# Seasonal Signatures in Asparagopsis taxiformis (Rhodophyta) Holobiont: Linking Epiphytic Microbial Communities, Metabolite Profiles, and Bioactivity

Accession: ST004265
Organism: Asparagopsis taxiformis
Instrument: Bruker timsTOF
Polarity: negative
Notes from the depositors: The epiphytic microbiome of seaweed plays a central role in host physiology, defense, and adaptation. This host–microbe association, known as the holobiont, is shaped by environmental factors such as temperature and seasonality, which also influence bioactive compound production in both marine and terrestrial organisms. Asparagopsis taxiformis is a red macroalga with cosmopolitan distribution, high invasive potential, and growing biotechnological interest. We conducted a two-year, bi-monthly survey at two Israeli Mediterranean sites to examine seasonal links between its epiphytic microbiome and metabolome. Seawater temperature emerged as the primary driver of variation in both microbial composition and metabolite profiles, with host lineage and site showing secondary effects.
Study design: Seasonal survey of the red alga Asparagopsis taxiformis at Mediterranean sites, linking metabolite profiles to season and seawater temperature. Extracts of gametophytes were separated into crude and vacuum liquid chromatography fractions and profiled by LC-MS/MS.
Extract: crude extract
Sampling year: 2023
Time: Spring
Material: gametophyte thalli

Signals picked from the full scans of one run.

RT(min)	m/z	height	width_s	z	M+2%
9.17	977.6408	1.8e3	16	-	-
9.17	456.2712	1.3e3	20	-	-
9.20	140.9378	3.9e3	17	-	-
9.20	488.2572	2.5e3	21	-	-
9.20	128.9326	1.1e3	10	-	-
9.23	138.9398	3.9e3	12	-	-
9.23	605.4287	3.0e3	7	-	-
9.23	476.2755	3.0e3	35	-	-
9.23	556.3012	2.2e3	33	-	-
9.23	391.0208	1.9e3	24	-	-
9.23	118.9258	1.3e3	11	-	-
9.26	496.2818	3.1e3	32	-	-
9.26	297.2442	1.5e3	14	-	-
9.29	541.8344	2.1e3	14	-	-
9.29	419.1516	1.3e3	18	-	-
9.31	290.7754	4.2e3	25	-	-
9.31	469.2866	4.1e3	51	-	-
9.31	680.3177	2.3e3	39	-	-
9.31	332.2955	2.1e3	28	-	-
9.31	221.1546	1.8e3	146	-	-
9.31	196.8428	1.6e3	52	-	-
9.31	447.2375	1.4e3	15	-	-
9.34	784.8839	3.4e3	7	-	-
9.34	818.8628	3.1e3	9	-	-
9.34	702.3298	3.0e3	32	-	-
9.34	820.8597	2.5e3	7	-	-
9.34	299.0446	1.3e3	15	-	-
9.34	590.3391	1.3e3	22	-	-
9.37	574.4502	3.8e3	7	-	-
9.37	448.2430	2.1e3	24	-	-
9.37	435.2965	1.6e3	18	-	-
9.40	186.9261	4.2e3	28	-	-
9.40	299.0267	2.9e3	13	-	-
9.40	236.1053	1.4e3	38	-	-
9.44	599.5437	3.7e3	15	-	-
9.44	997.4196	3.5e3	9	1	-
9.50	603.4310	3.9e3	11	-	-
9.50	679.2746	1.3e3	16	-	-
9.50	513.3595	1.3e3	11	-	-
9.53	555.8501	2.2e3	15	-	-
